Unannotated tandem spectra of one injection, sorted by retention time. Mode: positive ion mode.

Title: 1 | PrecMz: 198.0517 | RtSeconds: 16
Mass | relative abundance
:--- | :---
82.016 | 67
95.060 | 63
128.019 | 58
144.098 | 43
147.035 | 61
151.025 | 61
153.030 | 72
154.136 | 151
162.023 | 63
163.065 | 49
169.043 | 54
182.080 | 40
198.051 | 1000

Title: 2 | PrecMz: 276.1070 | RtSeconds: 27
Mass | relative abundance
:--- | :---
113.030 | 34
115.983 | 21
139.042 | 32
140.047 | 24
152.038 | 25
152.070 | 46
153.077 | 25
154.083 | 27
169.074 | 93
180.067 | 31
182.079 | 36
183.087 | 28
184.094 | 22
196.097 | 48
198.073 | 24
198.959 | 25
199.084 | 29
209.053 | 22
212.087 | 55
213.061 | 38
226.070 | 31
228.087 | 286
229.087 | 76
230.106 | 137
231.103 | 25
258.098 | 162
259.105 | 39
276.107 | 1000

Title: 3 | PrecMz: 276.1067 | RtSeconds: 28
Mass | relative abundance
:--- | :---
116.065 | 68
124.073 | 65
131.972 | 94
140.040 | 83
148.100 | 65
154.051 | 117
170.074 | 112
179.054 | 65
182.080 | 104
184.093 | 70
184.960 | 70
186.074 | 81
197.038 | 68
198.062 | 86
198.985 | 70
212.094 | 135
213.060 | 102
225.011 | 94
228.086 | 534
230.102 | 341
234.948 | 164
255.246 | 76
258.092 | 161
259.046 | 89
261.087 | 73
262.024 | 86
267.004 | 102
276.108 | 1000

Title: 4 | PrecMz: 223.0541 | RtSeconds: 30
Mass | relative abundance
:--- | :---
84.958 | 109
97.962 | 133
98.974 | 100
122.026 | 85
131.065 | 90
137.961 | 76
138.960 | 66
148.022 | 171
149.084 | 95
151.037 | 133
159.969 | 137
160.980 | 90
164.043 | 95
167.079 | 147
176.983 | 232
180.065 | 199
180.947 | 66
182.984 | 180
183.999 | 147
186.020 | 137
189.976 | 95
194.983 | 85
199.991 | 109
213.045 | 152
217.048 | 123
218.931 | 114
221.127 | 109
223.054 | 1000

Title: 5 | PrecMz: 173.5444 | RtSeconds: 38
Mass | relative abundance
:--- | :---
85.028 | 31
86.031 | 39
97.022 | 36
98.971 | 80
113.014 | 32
115.008 | 49
119.020 | 105
128.035 | 39
137.030 | 157
139.040 | 44
148.038 | 61
150.011 | 48
153.029 | 84
156.971 | 47
158.993 | 66
160.987 | 32
162.033 | 158
171.007 | 36
171.041 | 1000
172.043 | 45

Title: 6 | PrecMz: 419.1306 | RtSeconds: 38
Mass | relative abundance
:--- | :---
85.028 | 278
87.046 | 130
91.040 | 126
97.030 | 130
109.031 | 143
119.041 | 191
140.042 | 165
145.047 | 870
157.035 | 126
163.059 | 291
171.011 | 130
174.994 | 126
175.030 | 143
181.078 | 191
185.011 | 148
203.018 | 674
216.976 | 143
221.032 | 217
234.054 | 309
260.060 | 156
263.042 | 313
286.085 | 835
305.056 | 230
323.069 | 496
341.072 | 174
346.091 | 156
409.100 | 1000
417.140 | 183

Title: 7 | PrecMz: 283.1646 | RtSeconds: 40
Mass | relative abundance
:--- | :---
81.073 | 31
85.027 | 30
105.039 | 37
105.055 | 47
115.086 | 55
129.124 | 37
138.066 | 37
145.028 | 336
145.050 | 97
149.059 | 68
177.054 | 1000
178.054 | 93
214.016 | 34
216.995 | 33
217.159 | 33
230.090 | 31
233.074 | 37
234.950 | 38
244.938 | 37
248.129 | 44
263.034 | 35
265.156 | 797
266.156 | 140
283.166 | 89

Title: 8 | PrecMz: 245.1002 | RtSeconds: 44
Mass | relative abundance
:--- | :---
98.913 | 227
98.975 | 424
118.083 | 273
131.046 | 485
137.063 | 349
157.019 | 364
160.044 | 394
166.972 | 273
176.936 | 258
177.049 | 364
184.938 | 258
186.975 | 394
187.032 | 303
188.070 | 212
188.988 | 485
189.051 | 985
190.058 | 273
190.077 | 364
192.874 | 409
194.942 | 364
196.069 | 469
203.068 | 364
205.009 | 485
214.068 | 1000
219.016 | 560
229.083 | 970
235.772 | 333
243.096 | 258

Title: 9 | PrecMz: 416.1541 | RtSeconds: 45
Mass | relative abundance
:--- | :---
116.070 | 173
139.039 | 1000
140.042 | 95
150.095 | 44
192.066 | 35
245.104 | 35
301.087 | 34
303.138 | 31
323.058 | 34
344.943 | 32
382.907 | 35
390.230 | 53
416.157 | 511

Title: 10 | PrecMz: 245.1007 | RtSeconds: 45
Mass | relative abundance
:--- | :---
112.986 | 154
118.086 | 143
128.057 | 154
130.051 | 154
131.052 | 183
132.051 | 114
145.062 | 200
156.089 | 131
165.051 | 91
175.035 | 97
177.051 | 137
188.070 | 103
189.014 | 103
189.058 | 1000
190.060 | 246
197.966 | 131
202.057 | 189
203.070 | 126
204.071 | 137
207.033 | 137
208.931 | 189
210.072 | 131
213.087 | 103
214.065 | 246
221.095 | 154
223.011 | 137
227.055 | 114
229.081 | 395

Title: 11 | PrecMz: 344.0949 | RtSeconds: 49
Mass | relative abundance
:--- | :---
115.038 | 38
116.072 | 48
138.052 | 678
148.120 | 38
179.034 | 45
182.042 | 227
183.096 | 43
185.048 | 66
191.061 | 40
197.071 | 45
211.029 | 40
222.035 | 59
223.743 | 43
234.056 | 55
248.062 | 42
256.042 | 40
260.039 | 38
275.077 | 42
281.931 | 57
297.866 | 43
300.105 | 52
301.078 | 52
306.009 | 45
319.076 | 43
321.064 | 43
327.162 | 48
341.950 | 50
344.095 | 1000

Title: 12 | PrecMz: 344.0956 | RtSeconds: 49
Mass | relative abundance
:--- | :---
116.075 | 35
128.043 | 38
138.054 | 366
152.049 | 72
154.046 | 36
182.038 | 159
183.048 | 33
201.159 | 39
221.138 | 38
231.059 | 40
241.026 | 29
247.236 | 29
252.057 | 51
261.039 | 29
262.186 | 55
268.069 | 36
281.099 | 35
286.062 | 29
288.097 | 35
298.076 | 38
301.995 | 29
304.926 | 33
311.048 | 45
315.995 | 49
320.059 | 32
324.889 | 40
337.723 | 33
344.094 | 1000

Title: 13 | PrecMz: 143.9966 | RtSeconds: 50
Mass | relative abundance
:--- | :---
84.962 | 1000
97.067 | 282
122.020 | 324
125.986 | 197
126.988 | 366
132.974 | 310
135.011 | 422

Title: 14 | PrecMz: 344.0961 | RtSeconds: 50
Mass | relative abundance
:--- | :---
85.028 | 55
115.013 | 59
138.051 | 196
146.053 | 36
159.026 | 53
172.793 | 75
175.035 | 40
182.045 | 427
184.046 | 65
198.018 | 43
203.038 | 51
211.055 | 63
230.091 | 57
232.090 | 36
243.161 | 59
243.192 | 45
255.136 | 45
256.114 | 38
265.987 | 49
281.052 | 38
296.927 | 69
299.060 | 45
303.897 | 57
305.923 | 40
327.146 | 40
341.706 | 65
342.036 | 40
344.095 | 1000

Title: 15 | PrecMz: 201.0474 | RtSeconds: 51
Mass | relative abundance
:--- | :---
105.037 | 375
114.973 | 300
116.071 | 175
128.955 | 375
132.096 | 663
143.056 | 525
150.026 | 275
152.042 | 337
154.021 | 225
156.065 | 200
158.969 | 312
158.996 | 275
164.006 | 325
168.046 | 250
169.041 | 337
170.998 | 162
173.010 | 275
176.977 | 538
179.051 | 325
182.997 | 300
184.961 | 287
189.005 | 262
190.043 | 1000
191.036 | 238
197.032 | 275
201.045 | 250

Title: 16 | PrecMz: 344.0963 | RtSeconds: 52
Mass | relative abundance
:--- | :---
95.088 | 77
105.039 | 105
115.043 | 93
138.053 | 684
150.003 | 130
150.088 | 101
161.131 | 89
163.072 | 93
175.037 | 81
182.045 | 300
185.040 | 89
203.179 | 125
207.016 | 89
214.856 | 142
227.059 | 89
230.089 | 97
244.179 | 81
248.930 | 85
250.030 | 85
258.051 | 166
264.175 | 89
288.079 | 138
308.920 | 105
310.075 | 105
312.373 | 93
328.152 | 117
340.930 | 81
344.094 | 1000

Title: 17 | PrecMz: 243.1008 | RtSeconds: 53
Mass | relative abundance
:--- | :---
143.049 | 79
159.046 | 66
163.150 | 63
171.047 | 85
171.956 | 60
173.089 | 57
175.037 | 128
182.068 | 49
185.096 | 71
187.041 | 117
189.057 | 281
190.057 | 74
194.214 | 49
195.057 | 57
196.100 | 52
201.038 | 96
201.060 | 120
202.934 | 63
203.069 | 150
224.977 | 82
225.228 | 79
227.070 | 107
229.036 | 49
229.085 | 55
231.053 | 68
231.127 | 60
238.946 | 68
243.104 | 1000

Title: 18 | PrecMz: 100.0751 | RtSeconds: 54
Mass | relative abundance
:--- | :---
88.021 | 48
100.075 | 1000

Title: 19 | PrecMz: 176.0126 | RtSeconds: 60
Mass | relative abundance
:--- | :---
84.963 | 524
116.928 | 427
117.035 | 219
124.014 | 366
145.037 | 244
156.963 | 1000
157.033 | 195
157.951 | 207
158.001 | 244
166.979 | 329
168.002 | 317
170.043 | 244

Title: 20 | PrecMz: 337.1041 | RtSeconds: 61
Mass | relative abundance
:--- | :---
101.058 | 144
134.971 | 174
139.037 | 114
158.069 | 129
179.130 | 149
188.974 | 114
194.997 | 174
202.063 | 90
202.205 | 149
205.103 | 114
213.005 | 109
215.072 | 95
218.977 | 144
234.945 | 174
235.038 | 99
252.076 | 144
258.880 | 139
266.897 | 114
273.053 | 104
291.101 | 139
293.009 | 104
294.917 | 99
301.068 | 99
307.147 | 164
309.267 | 99
310.995 | 134
312.922 | 154
337.106 | 1000

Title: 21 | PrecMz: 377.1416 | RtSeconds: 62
Mass | relative abundance
:--- | :---
127.039 | 1000
137.021 | 34
145.032 | 44
145.051 | 62
151.039 | 94
152.946 | 41
164.045 | 46
169.047 | 34
170.984 | 47
189.036 | 69
193.048 | 70
231.053 | 106
249.062 | 66
257.074 | 37
279.043 | 60
311.066 | 38
321.058 | 32
354.893 | 32
377.140 | 324

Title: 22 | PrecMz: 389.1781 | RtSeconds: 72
Mass | relative abundance
:--- | :---
121.009 | 21
122.025 | 94
127.037 | 52
130.158 | 20
140.035 | 76
151.036 | 28
183.064 | 25
185.796 | 19
191.054 | 24
194.915 | 21
207.064 | 51
217.051 | 36
231.066 | 37
247.116 | 21
250.073 | 23
266.067 | 72
273.058 | 22
284.078 | 26
303.042 | 23
314.080 | 25
320.072 | 24
321.102 | 20
325.116 | 23
347.145 | 31
370.165 | 21
387.095 | 49
387.162 | 198
389.177 | 1000

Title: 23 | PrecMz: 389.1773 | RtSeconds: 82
Mass | relative abundance
:--- | :---
127.038 | 61
145.026 | 65
152.985 | 20
177.052 | 245
185.131 | 22
189.074 | 31
189.848 | 28
194.974 | 23
198.007 | 26
205.127 | 21
219.005 | 23
222.005 | 20
227.128 | 26
268.081 | 26
279.077 | 49
285.071 | 23
296.094 | 22
297.084 | 28
298.053 | 24
299.001 | 21
321.091 | 44
346.239 | 24
365.074 | 62
386.682 | 24
387.094 | 75
387.164 | 140
387.204 | 26
389.179 | 1000

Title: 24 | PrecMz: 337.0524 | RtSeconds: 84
Mass | relative abundance
:--- | :---
91.058 | 22
105.034 | 21
106.038 | 24
123.083 | 22
126.009 | 26
128.989 | 18
143.105 | 22
147.045 | 52
152.071 | 38
157.120 | 16
168.060 | 16
174.967 | 16
185.041 | 27
187.025 | 21
199.023 | 16
208.094 | 21
245.037 | 17
264.071 | 20
267.048 | 21
279.000 | 21
295.138 | 17
303.138 | 17
311.120 | 18
322.053 | 18
322.217 | 27
323.113 | 18
327.090 | 17
337.050 | 1000

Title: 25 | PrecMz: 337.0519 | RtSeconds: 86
Mass | relative abundance
:--- | :---
85.062 | 414
116.985 | 1000
121.100 | 357
130.050 | 428
141.126 | 400
145.044 | 471
159.096 | 343
165.009 | 414
174.113 | 386
175.084 | 528
177.142 | 343
182.036 | 443
182.079 | 357
193.046 | 343
197.071 | 486
206.989 | 343
215.056 | 471
216.111 | 514
219.047 | 357
248.049 | 386
261.060 | 400
263.021 | 543
285.053 | 400
289.072 | 814
290.050 | 457
297.098 | 400
314.074 | 400
335.183 | 457

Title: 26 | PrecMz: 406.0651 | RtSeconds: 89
Mass | relative abundance
:--- | :---
117.032 | 40
141.054 | 31
145.027 | 116
145.048 | 41
149.061 | 43
169.049 | 61
177.054 | 1000
178.058 | 73
199.038 | 93
233.025 | 79
249.058 | 30

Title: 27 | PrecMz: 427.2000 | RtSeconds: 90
Mass | relative abundance
:--- | :---
105.036 | 174
127.038 | 75
145.034 | 213
163.061 | 209
174.102 | 124
177.055 | 824
178.051 | 146
180.104 | 118
199.093 | 83
211.114 | 67
247.134 | 144
248.131 | 89
250.101 | 71
261.102 | 75
265.140 | 1000
266.148 | 158
305.148 | 71
343.165 | 260
344.157 | 71
358.090 | 134
362.024 | 85
373.169 | 75
375.101 | 77
383.188 | 75
391.184 | 134
409.197 | 122
410.131 | 75
425.103 | 418

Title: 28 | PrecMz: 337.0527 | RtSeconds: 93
Mass | relative abundance
:--- | :---
105.035 | 33
119.085 | 33
141.126 | 53
157.101 | 37
172.137 | 34
175.028 | 34
175.138 | 48
176.965 | 41
177.052 | 161
178.040 | 33
187.027 | 56
189.038 | 54
190.044 | 31
201.008 | 38
202.995 | 42
218.043 | 53
220.998 | 33
235.036 | 31
252.140 | 38
259.149 | 57
260.045 | 44
261.115 | 33
261.983 | 39
274.073 | 45
280.048 | 35
287.039 | 37
327.139 | 45
337.051 | 1000

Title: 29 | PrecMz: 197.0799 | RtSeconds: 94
Mass | relative abundance
:--- | :---
124.981 | 78
125.057 | 263
129.023 | 48
133.029 | 36
134.961 | 120
150.062 | 66
151.039 | 1000
152.043 | 66
154.032 | 69
156.961 | 81
170.034 | 69
171.040 | 75
173.075 | 78
174.969 | 126
176.013 | 156
179.066 | 341
192.983 | 48
193.047 | 84
193.978 | 57
194.990 | 108
195.043 | 108
197.076 | 809

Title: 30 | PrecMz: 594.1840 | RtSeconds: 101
Mass | relative abundance
:--- | :---
147.042 | 30
175.039 | 137
207.065 | 1000
208.068 | 103
369.119 | 172
594.189 | 122

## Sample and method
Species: Citrus sinensis
Acquired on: maXis 4G
Preparation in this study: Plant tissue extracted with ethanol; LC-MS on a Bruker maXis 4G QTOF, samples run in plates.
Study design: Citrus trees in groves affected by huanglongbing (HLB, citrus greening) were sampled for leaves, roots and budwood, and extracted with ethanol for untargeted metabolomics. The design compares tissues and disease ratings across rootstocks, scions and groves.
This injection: strain: Temple; hlb disease rating: 3; genotype: rootstock: Cleopatra Mandarin; material: Budwood
Data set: UCR citrus Valencia Citron 2D leaf mapping
MassIVE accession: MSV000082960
